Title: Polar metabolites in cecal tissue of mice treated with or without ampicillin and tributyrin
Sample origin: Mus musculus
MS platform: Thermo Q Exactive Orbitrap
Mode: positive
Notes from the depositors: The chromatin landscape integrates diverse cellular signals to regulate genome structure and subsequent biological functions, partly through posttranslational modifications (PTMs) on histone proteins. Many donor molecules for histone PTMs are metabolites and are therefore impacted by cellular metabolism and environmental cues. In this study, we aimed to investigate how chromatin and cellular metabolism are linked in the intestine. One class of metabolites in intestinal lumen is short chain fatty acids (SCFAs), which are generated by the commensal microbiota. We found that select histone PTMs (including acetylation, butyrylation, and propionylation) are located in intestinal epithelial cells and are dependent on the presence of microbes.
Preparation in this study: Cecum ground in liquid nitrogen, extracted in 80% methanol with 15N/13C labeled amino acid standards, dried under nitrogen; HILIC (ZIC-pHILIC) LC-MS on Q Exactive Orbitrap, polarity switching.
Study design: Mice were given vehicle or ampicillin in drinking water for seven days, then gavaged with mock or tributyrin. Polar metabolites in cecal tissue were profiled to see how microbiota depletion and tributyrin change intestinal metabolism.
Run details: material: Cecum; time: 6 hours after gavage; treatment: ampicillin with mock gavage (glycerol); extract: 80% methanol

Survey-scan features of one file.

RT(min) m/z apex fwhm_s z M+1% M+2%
6.73 283.104 1.3e6 17 1 11 -
6.80 556.298 2.4e6 55 - - -
6.86 160.133 2.8e6 19 1 9 -
6.86 230.102 1.3e6 34 1 10 -
6.89 229.155 8.9e5 49 - - -
6.89 170.118 8.8e5 28 - - -
6.92 115.086 3.1e6 17 1 5 -
7.01 312.130 1.4e6 17 1 13 -
7.20 136.062 1.1e7 20 1 5 -
7.21 479.192 1.9e6 19 1 20 4
7.23 268.104 1.6e8 19 1 10 1
7.23 232.154 9.4e6 17 1 12 1
7.23 269.101 2.1e6 20 - - -
7.23 210.134 1.6e6 19 1 8 -
7.26 88.076 4.4e6 26 1 6 -
7.39 139.050 3.5e6 21 - - -
7.39 121.039 1.2e6 21 - - -
7.42 114.066 1.9e8 17 1 4 -
7.42 227.125 1.4e7 13 1 8 -
7.45 115.063 2.1e6 17 1 5 -
7.57 335.175 6.4e6 11 1 14 4
7.57 104.107 1.1e6 38 1 6 -
7.58 519.114 1.0e7 17 1 26 6
7.58 489.213 3.7e6 32 1 22 3
7.64 664.333 9.5e5 11 1 32 13
7.67 222.116 2.9e7 15 1 10 4
7.67 194.085 9.0e5 120 1 8 -
7.67 443.225 6.3e6 13 1 21 8
7.70 325.179 1.1e6 15 1 16 5
7.70 533.129 1.2e6 15 1 28 7
7.73 153.139 1.2e6 21 1 10 -
7.76 146.027 1.3e6 13 1 5 4
7.79 166.072 2.1e6 15 1 7 -
7.86 158.118 7.1e6 17 1 9 -
7.92 130.159 3.1e6 21 1 8 -
7.95 121.072 2.2e6 25 1 3 -
8.08 61.040 4.7e7 27 1 1 -
8.08 218.139 1.2e7 17 1 11 1
8.11 127.123 1.3e6 17 1 8 -
8.21 229.155 6.1e6 25 1 12 1
